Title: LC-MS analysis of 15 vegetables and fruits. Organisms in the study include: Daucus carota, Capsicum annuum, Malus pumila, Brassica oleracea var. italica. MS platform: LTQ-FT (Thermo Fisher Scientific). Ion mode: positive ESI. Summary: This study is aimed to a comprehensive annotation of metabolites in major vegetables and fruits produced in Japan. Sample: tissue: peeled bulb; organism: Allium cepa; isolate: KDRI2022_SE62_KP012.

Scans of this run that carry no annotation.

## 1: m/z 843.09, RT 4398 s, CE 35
{"mz": [361.23, 401.19, 432.05, 569.01, 571.50, 588.98, 590.12, 591.21, 614.33, 638.83, 708.38, 716.30, 717.06, 781.39, 784.29, 817.56, 824.64], "intensity": [5, 4, 4, 3, 12, 15, 100, 66, 15, 10, 6, 28, 11, 8, 11, 20, 5]}

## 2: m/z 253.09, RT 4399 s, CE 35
{"mz": [91.05, 128.93, 130.25, 130.98, 142.90, 150.98, 151.97, 153.00, 154.07, 167.11, 169.09, 179.10, 181.01, 183.80, 185.48, 199.04, 206.64, 209.05, 219.05, 225.14, 226.11, 227.12, 236.85, 239.11, 240.02], "intensity": [4, 5, 17, 10, 6, 33, 96, 100, 3, 5, 10, 8, 7, 3, 7, 11, 3, 3, 8, 8, 9, 16, 14, 6, 29]}

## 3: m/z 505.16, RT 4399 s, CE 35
{"mz": [194.94, 250.09, 251.99, 252.99, 254.13, 255.04, 259.88, 265.25, 285.11, 355.98, 397.31, 402.16, 413.17, 417.14, 435.09, 445.13, 447.90, 458.19, 460.16, 462.29, 470.04, 471.14, 476.20, 486.08, 486.97, 488.18, 489.22, 505.34], "intensity": [10, 18, 10, 100, 95, 11, 9, 6, 11, 18, 9, 8, 9, 6, 6, 6, 10, 11, 14, 6, 10, 8, 7, 6, 29, 27, 22, 7]}

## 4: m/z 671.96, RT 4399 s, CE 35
{"mz": [256.79, 322.11, 335.00, 357.05, 363.16, 368.32, 397.06, 402.37, 418.17, 419.12, 436.34, 449.20, 451.46, 461.22, 496.37, 527.19, 532.85, 545.46, 547.14, 573.19, 584.39, 597.43, 611.30, 625.15, 635.33, 645.46, 653.79, 672.27], "intensity": [31, 28, 77, 23, 25, 27, 51, 38, 37, 93, 31, 23, 27, 29, 35, 99, 22, 82, 78, 24, 23, 33, 33, 41, 100, 31, 53, 33]}

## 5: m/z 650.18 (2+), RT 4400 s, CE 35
{"mz": [397.96, 524.10], "intensity": [10, 100]}

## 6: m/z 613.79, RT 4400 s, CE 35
{"mz": [219.16, 226.15, 252.98, 254.15, 270.79, 307.29, 325.33, 343.13, 343.95, 345.16, 349.13, 361.02, 362.11, 367.24, 379.98, 409.29, 411.35, 423.54, 427.44, 438.98, 441.15, 455.23, 513.18, 525.53, 548.39, 551.56, 595.01, 596.14], "intensity": [7, 11, 25, 11, 9, 9, 9, 7, 22, 10, 8, 7, 32, 11, 8, 7, 10, 10, 8, 14, 9, 15, 25, 22, 12, 8, 100, 53]}

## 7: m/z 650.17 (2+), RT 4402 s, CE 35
{"mz": [398.01, 524.06], "intensity": [10, 100]}

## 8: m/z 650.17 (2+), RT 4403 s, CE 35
{"mz": [397.98, 524.07], "intensity": [5, 100]}

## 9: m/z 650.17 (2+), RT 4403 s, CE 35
{"mz": [524.43], "intensity": [100]}

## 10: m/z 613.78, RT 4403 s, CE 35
{"mz": [298.06, 340.08, 342.92, 360.90, 361.99, 375.03, 385.07, 411.32, 419.94, 425.18, 467.26, 486.87, 487.74, 494.16, 506.61, 511.06, 525.21, 532.12, 539.28, 553.35, 559.23, 567.18, 576.67, 586.35, 594.01, 595.02, 596.02, 611.93], "intensity": [19, 9, 16, 65, 36, 9, 15, 17, 11, 12, 11, 75, 50, 29, 13, 12, 19, 17, 19, 15, 9, 10, 11, 9, 12, 86, 100, 15]}

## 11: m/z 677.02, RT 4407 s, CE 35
{"mz": [226.96, 254.30, 307.57, 330.30, 332.23, 375.34, 380.46, 399.81, 423.18, 424.24, 425.25, 438.68, 487.48, 515.28, 550.91, 551.75, 557.79, 562.52, 571.63, 590.28, 603.52, 626.78, 632.45, 633.20, 645.29, 658.22, 659.51, 661.95], "intensity": [7, 6, 7, 6, 6, 7, 10, 8, 9, 7, 21, 8, 14, 15, 92, 100, 12, 15, 15, 7, 13, 8, 9, 13, 9, 26, 15, 9]}

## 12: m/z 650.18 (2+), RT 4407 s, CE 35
{"mz": [398.00, 523.99], "intensity": [12, 100]}

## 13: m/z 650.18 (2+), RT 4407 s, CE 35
{"mz": [397.99, 524.06], "intensity": [7, 100]}

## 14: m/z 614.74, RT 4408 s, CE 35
{"mz": [248.22, 254.15, 309.39, 317.04, 324.58, 333.24, 345.14, 349.46, 361.88, 363.18, 435.24, 456.28, 464.39, 481.33, 485.00, 488.07, 488.68, 533.18, 536.44, 541.31, 556.90, 557.60, 568.33, 569.24, 585.80, 595.84, 596.60, 597.21], "intensity": [18, 15, 16, 30, 17, 16, 24, 15, 32, 21, 17, 35, 17, 16, 14, 23, 17, 19, 30, 39, 40, 22, 45, 76, 20, 100, 24, 39]}

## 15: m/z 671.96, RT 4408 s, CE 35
{"mz": [253.25, 291.50, 294.17, 295.28, 315.03, 369.40, 401.11, 419.00, 420.34, 427.16, 433.31, 479.28, 483.10, 541.40, 545.01, 545.81, 564.31, 590.60, 593.22, 600.35, 611.51, 617.61, 623.73, 627.72, 639.53, 653.06, 657.24, 672.03], "intensity": [20, 9, 10, 11, 23, 12, 12, 100, 26, 10, 13, 10, 15, 9, 31, 26, 9, 23, 18, 15, 14, 24, 9, 35, 9, 10, 29, 17]}

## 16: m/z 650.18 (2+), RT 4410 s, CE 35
{"mz": [398.02, 524.05], "intensity": [6, 100]}

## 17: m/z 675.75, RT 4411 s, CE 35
{"mz": [253.11, 296.75, 323.03, 393.44, 396.80, 401.31, 405.11, 423.13, 453.17, 486.28, 519.36, 545.11, 548.81, 549.65, 550.28, 561.18, 562.80, 567.55, 580.51, 589.30, 595.20, 611.16, 629.37, 639.23, 651.32, 652.78, 657.29, 658.22], "intensity": [21, 23, 12, 22, 24, 17, 14, 28, 18, 14, 12, 46, 54, 100, 31, 17, 37, 16, 44, 32, 14, 14, 31, 12, 45, 97, 79, 25]}

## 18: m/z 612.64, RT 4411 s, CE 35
{"mz": [230.13, 253.09, 315.03, 342.01, 342.92, 359.05, 360.12, 361.01, 421.64, 439.42, 449.57, 471.99, 485.88, 486.63, 505.72, 553.45, 554.28, 566.31, 567.12, 580.28, 582.50, 584.99, 589.40, 593.93, 594.72, 595.36, 598.02, 601.30], "intensity": [15, 26, 12, 28, 18, 8, 30, 34, 10, 7, 9, 14, 75, 42, 21, 7, 7, 23, 20, 6, 11, 15, 30, 100, 12, 33, 19, 9]}

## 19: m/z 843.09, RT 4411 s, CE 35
{"mz": [329.01, 337.14, 485.46, 501.10, 511.12, 534.12, 555.23, 575.86, 581.33, 590.13, 591.14, 641.37, 648.07, 664.44, 671.70, 674.43, 695.42, 716.03, 716.67, 726.98, 768.48, 783.69, 796.97, 802.39, 824.21, 825.28], "intensity": [9, 8, 6, 11, 8, 7, 6, 10, 8, 100, 67, 13, 5, 13, 4, 6, 8, 8, 9, 5, 4, 9, 5, 10, 3, 15]}

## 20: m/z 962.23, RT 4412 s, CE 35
{"mz": [369.11, 470.78, 499.20, 618.47, 650.91, 790.52, 810.53, 812.73, 857.04, 875.46, 903.36, 916.48, 930.45, 943.88], "intensity": [24, 53, 59, 35, 20, 17, 74, 40, 16, 55, 40, 73, 33, 100]}

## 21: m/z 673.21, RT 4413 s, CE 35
{"mz": [235.16, 251.29, 252.86, 293.20, 299.03, 335.42, 339.23, 367.11, 370.48, 377.05, 411.35, 420.94, 422.04, 429.27, 503.50, 513.17, 546.49, 547.35, 569.23, 571.52, 582.88, 594.82, 597.14, 641.49, 645.59, 655.24, 662.70, 668.58], "intensity": [24, 62, 18, 24, 16, 22, 22, 16, 27, 13, 52, 67, 26, 22, 35, 30, 52, 46, 28, 20, 59, 31, 20, 16, 48, 100, 44, 27]}

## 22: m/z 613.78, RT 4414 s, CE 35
{"mz": [235.25, 253.08, 307.34, 311.13, 343.20, 344.01, 353.19, 360.96, 362.33, 369.02, 400.52, 409.53, 439.57, 465.04, 486.81, 493.11, 497.25, 512.08, 547.33, 553.48, 566.96, 568.00, 579.03, 586.14, 595.14, 596.09, 599.14, 612.25], "intensity": [40, 47, 18, 45, 41, 42, 33, 100, 30, 19, 45, 18, 18, 20, 51, 17, 30, 32, 31, 79, 38, 78, 21, 24, 68, 69, 26, 18]}

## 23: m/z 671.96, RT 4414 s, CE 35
{"mz": [235.32, 237.14, 265.09, 278.45, 296.98, 308.77, 330.26, 330.92, 356.57, 366.95, 391.06, 415.49, 419.08, 420.12, 513.52, 541.27, 554.47, 567.04, 581.91, 599.19, 611.33, 624.93, 639.95, 648.84, 653.54, 654.38, 662.23, 671.63], "intensity": [62, 29, 29, 61, 22, 22, 27, 25, 38, 25, 24, 39, 42, 100, 86, 65, 46, 46, 32, 37, 33, 26, 25, 73, 92, 24, 36, 72]}

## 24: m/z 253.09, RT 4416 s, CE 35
{"mz": [128.89, 129.97, 150.92, 151.97, 152.88, 167.16, 168.00, 170.08, 179.03, 180.08, 182.86, 186.07, 195.05, 198.04, 226.13, 239.01, 253.17], "intensity": [13, 11, 88, 100, 5, 4, 5, 4, 3, 7, 4, 4, 3, 7, 22, 27, 44]}

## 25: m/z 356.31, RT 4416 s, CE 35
{"mz": [320.35, 338.20], "intensity": [24, 100]}

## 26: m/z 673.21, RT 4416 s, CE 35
{"mz": [254.74, 290.23, 303.15, 306.31, 326.14, 387.14, 391.14, 399.27, 411.45, 436.84, 440.33, 441.17, 455.25, 467.39, 487.32, 529.28, 545.25, 546.71, 560.20, 572.30, 575.45, 588.58, 596.27, 613.23, 637.49, 654.68, 655.66, 656.53], "intensity": [42, 33, 43, 28, 29, 67, 54, 28, 38, 36, 59, 38, 32, 45, 43, 44, 55, 42, 44, 29, 37, 100, 37, 50, 38, 43, 54, 31]}

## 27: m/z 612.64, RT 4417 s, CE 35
{"mz": [253.18, 254.51, 269.30, 315.04, 341.96, 360.98, 373.20, 418.35, 434.31, 441.29, 465.39, 469.30, 479.09, 481.69, 485.76, 486.53, 489.34, 512.34, 540.35, 558.23, 565.95, 567.27, 576.96, 584.76, 589.10, 593.98, 595.05, 597.04], "intensity": [43, 19, 8, 5, 32, 29, 4, 6, 4, 7, 9, 7, 6, 4, 23, 32, 10, 7, 11, 9, 28, 7, 9, 7, 9, 100, 45, 6]}

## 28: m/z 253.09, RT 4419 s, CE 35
{"mz": [104.12, 128.83, 129.87, 150.87, 152.00, 167.86, 170.07, 179.19, 180.08, 198.07, 205.93, 226.04, 227.14, 236.14, 239.13, 253.01], "intensity": [6, 7, 8, 100, 96, 7, 4, 3, 6, 6, 5, 22, 3, 4, 23, 15]}

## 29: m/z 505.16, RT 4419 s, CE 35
{"mz": [181.19, 193.26, 197.12, 209.04, 253.10, 254.38, 261.02, 269.30, 291.30, 310.25, 313.30, 333.23, 375.44, 379.20, 385.04, 415.57, 417.23, 419.25, 430.96, 436.27, 442.09, 442.83, 445.19, 447.28, 475.02, 487.57, 498.07, 505.37], "intensity": [10, 5, 9, 5, 100, 8, 9, 15, 7, 4, 22, 4, 7, 6, 13, 14, 13, 4, 5, 8, 10, 4, 6, 6, 5, 42, 10, 20]}

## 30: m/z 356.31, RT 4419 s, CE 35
{"mz": [314.81, 320.36, 338.31], "intensity": [4, 17, 100]}

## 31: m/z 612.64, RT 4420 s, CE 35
{"mz": [253.00, 254.19, 305.13, 309.22, 311.12, 341.94, 344.06, 356.82, 360.05, 361.09, 377.61, 406.12, 407.06, 411.20, 424.49, 471.92, 485.80, 486.48, 487.94, 552.44, 553.43, 567.21, 577.21, 580.60, 584.87, 594.06, 595.08, 595.88], "intensity": [13, 21, 7, 9, 6, 55, 8, 7, 28, 32, 17, 6, 14, 7, 17, 17, 100, 26, 10, 10, 8, 9, 8, 16, 8, 72, 25, 7]}

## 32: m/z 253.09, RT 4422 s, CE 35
{"mz": [104.98, 129.00, 129.94, 150.87, 151.91, 152.96, 165.11, 168.05, 169.13, 185.97, 224.89, 226.21, 238.24, 239.01, 253.40], "intensity": [4, 10, 9, 86, 100, 9, 4, 4, 5, 6, 3, 10, 6, 28, 20]}

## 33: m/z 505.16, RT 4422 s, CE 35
{"mz": [253.12, 257.19, 282.31, 283.21, 297.13, 299.00, 311.18, 312.80, 335.40, 343.12, 347.28, 354.02, 371.08, 373.13, 376.15, 387.32, 390.13, 410.57, 417.31, 431.22, 435.92, 459.17, 476.67, 481.77, 486.25, 487.27, 490.01, 505.41], "intensity": [100, 10, 9, 15, 8, 12, 12, 7, 8, 8, 8, 8, 13, 8, 10, 13, 7, 12, 22, 15, 9, 17, 13, 29, 15, 56, 8, 25]}

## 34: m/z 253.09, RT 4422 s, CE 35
{"mz": [128.89, 130.07, 130.88, 150.87, 151.94, 152.95, 153.97, 156.11, 167.13, 169.04, 175.13, 177.15, 184.22, 185.94, 198.95, 207.10, 212.44, 227.17, 236.91, 239.05, 240.12], "intensity": [6, 19, 9, 47, 83, 100, 3, 3, 5, 4, 3, 4, 3, 3, 13, 8, 4, 5, 24, 5, 32]}

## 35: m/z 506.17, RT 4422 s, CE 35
{"mz": [235.34, 253.21, 254.13, 277.24, 303.12, 311.36, 318.23, 321.22, 329.39, 343.15, 375.17, 376.28, 389.14, 418.73, 420.18, 432.01, 435.29, 443.56, 446.09, 447.66, 458.41, 460.21, 462.34, 471.43, 487.44, 488.11, 488.71, 492.01], "intensity": [6, 100, 34, 6, 6, 8, 7, 5, 20, 6, 7, 7, 5, 15, 8, 11, 9, 12, 6, 14, 5, 5, 7, 8, 33, 27, 33, 5]}

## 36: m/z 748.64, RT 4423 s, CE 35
{"mz": [252.82, 293.95, 355.95, 441.96, 450.96, 475.29, 494.74, 495.82, 497.21, 520.52, 521.17, 531.29, 563.24, 568.40, 571.12, 586.56, 628.32, 630.38, 636.25, 677.39, 687.58, 707.25, 716.28, 725.39, 730.25, 731.64, 739.93, 744.19], "intensity": [15, 36, 19, 64, 51, 28, 98, 100, 33, 26, 18, 24, 32, 22, 51, 59, 97, 47, 15, 18, 15, 83, 81, 37, 95, 73, 29, 23]}

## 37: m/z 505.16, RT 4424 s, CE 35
{"mz": [209.07, 212.95, 224.21, 247.08, 248.92, 253.16, 253.79, 268.75, 277.32, 310.13, 313.05, 321.07, 325.06, 331.27, 345.39, 349.22, 373.25, 401.00, 410.13, 431.32, 441.86, 447.36, 449.45, 463.03, 469.51, 471.06, 486.32, 487.25], "intensity": [25, 21, 25, 14, 24, 100, 22, 20, 38, 16, 14, 36, 36, 54, 17, 27, 16, 23, 14, 15, 22, 19, 19, 29, 40, 37, 36, 58]}

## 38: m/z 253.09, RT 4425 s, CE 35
{"mz": [106.92, 122.84, 128.93, 129.93, 130.93, 150.90, 151.89, 152.90, 154.02, 156.15, 168.20, 169.10, 171.13, 179.10, 199.11, 225.09, 226.25, 227.11, 237.15, 240.02], "intensity": [4, 4, 9, 21, 10, 44, 69, 100, 6, 3, 3, 6, 3, 5, 8, 6, 4, 15, 20, 23]}

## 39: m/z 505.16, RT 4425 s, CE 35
{"mz": [146.04, 193.97, 211.07, 212.93, 253.13, 254.19, 269.21, 272.07, 296.36, 307.00, 309.19, 311.41, 323.25, 329.98, 335.26, 344.29, 351.23, 407.85, 432.13, 443.15, 451.06, 462.49, 468.78, 470.65, 487.10, 488.17, 489.33, 496.73], "intensity": [8, 15, 16, 11, 96, 100, 13, 13, 10, 13, 21, 15, 10, 7, 22, 14, 7, 14, 12, 8, 9, 10, 8, 16, 12, 44, 10, 12]}

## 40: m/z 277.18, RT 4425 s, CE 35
{"mz": [235.10], "intensity": [100]}

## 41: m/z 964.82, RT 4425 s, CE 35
{"mz": [459.06, 518.76, 630.28, 645.68, 670.19, 834.44, 843.36, 868.50, 905.04, 926.05, 937.22, 945.47, 965.19], "intensity": [70, 98, 30, 32, 61, 47, 56, 73, 83, 100, 87, 53, 39]}

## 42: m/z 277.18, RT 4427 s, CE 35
{"mz": [235.09], "intensity": [100]}

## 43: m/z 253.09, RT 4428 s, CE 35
{"mz": [106.99, 124.73, 128.85, 129.95, 130.93, 150.99, 151.90, 152.98, 156.04, 167.13, 167.99, 169.03, 171.13, 173.01, 177.10, 184.07, 184.93, 191.01, 198.03, 198.96, 206.95, 213.08, 226.58, 227.21, 237.11, 239.31, 240.14, 246.12], "intensity": [3, 5, 9, 19, 11, 42, 95, 100, 3, 4, 3, 6, 4, 3, 6, 4, 3, 3, 4, 7, 3, 4, 13, 12, 24, 9, 31, 3]}

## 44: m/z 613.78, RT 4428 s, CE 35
{"mz": [305.43, 307.42, 342.86, 344.02, 346.08, 349.27, 361.08, 363.07, 367.60, 368.58, 383.43, 407.47, 437.26, 452.26, 456.43, 479.00, 481.21, 510.99, 529.29, 551.23, 568.26, 569.13, 577.05, 578.22, 581.28, 595.24, 596.20, 604.59], "intensity": [31, 26, 32, 24, 36, 22, 30, 31, 78, 41, 22, 31, 30, 42, 25, 23, 25, 45, 23, 27, 22, 30, 30, 27, 31, 100, 36, 72]}

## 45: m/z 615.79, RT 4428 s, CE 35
{"mz": [251.01, 252.89, 311.13, 328.94, 344.06, 355.27, 364.07, 385.21, 427.48, 444.18, 467.11, 471.34, 497.68, 499.46, 516.98, 524.97, 529.35, 541.43, 548.76, 551.06, 552.38, 568.67, 570.22, 579.37, 584.19, 588.04, 597.08, 598.27], "intensity": [27, 27, 27, 35, 33, 67, 43, 30, 73, 35, 33, 45, 33, 26, 27, 38, 27, 44, 48, 31, 24, 30, 38, 100, 27, 57, 62, 65]}

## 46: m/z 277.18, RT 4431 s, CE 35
{"mz": [235.10], "intensity": [100]}

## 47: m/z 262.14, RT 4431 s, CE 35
{"mz": [146.00, 202.06, 203.14, 205.98, 246.03, 247.09, 262.03], "intensity": [12, 26, 9, 100, 4, 57, 6]}

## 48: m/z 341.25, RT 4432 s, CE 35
{"mz": [307.25, 325.23], "intensity": [4, 100]}

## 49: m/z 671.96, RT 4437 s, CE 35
{"mz": [227.36, 270.40, 319.29, 380.92, 401.33, 456.44, 499.48, 502.49, 504.41, 515.51, 547.35, 557.39, 560.42, 566.16, 580.97, 582.07, 593.53, 598.27, 612.50, 619.50, 625.29, 627.44, 630.33, 635.62, 641.26, 642.49, 653.05, 662.56], "intensity": [22, 17, 32, 16, 23, 19, 32, 21, 20, 27, 36, 18, 50, 29, 61, 22, 18, 31, 100, 23, 84, 24, 47, 40, 33, 29, 96, 19]}

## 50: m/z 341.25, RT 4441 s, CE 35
{"mz": [307.19, 325.23], "intensity": [4, 100]}

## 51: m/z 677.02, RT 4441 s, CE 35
{"mz": [242.46, 253.05, 273.64, 286.80, 307.23, 318.46, 319.55, 341.21, 351.18, 368.20, 369.42, 378.88, 383.45, 406.93, 429.04, 439.50, 463.07, 497.10, 517.30, 547.54, 576.25, 585.52, 608.64, 620.26, 640.84, 653.63, 658.30, 659.31], "intensity": [21, 17, 14, 23, 10, 10, 13, 36, 17, 34, 12, 12, 58, 24, 20, 17, 16, 25, 13, 11, 29, 10, 10, 25, 61, 28, 19, 100]}
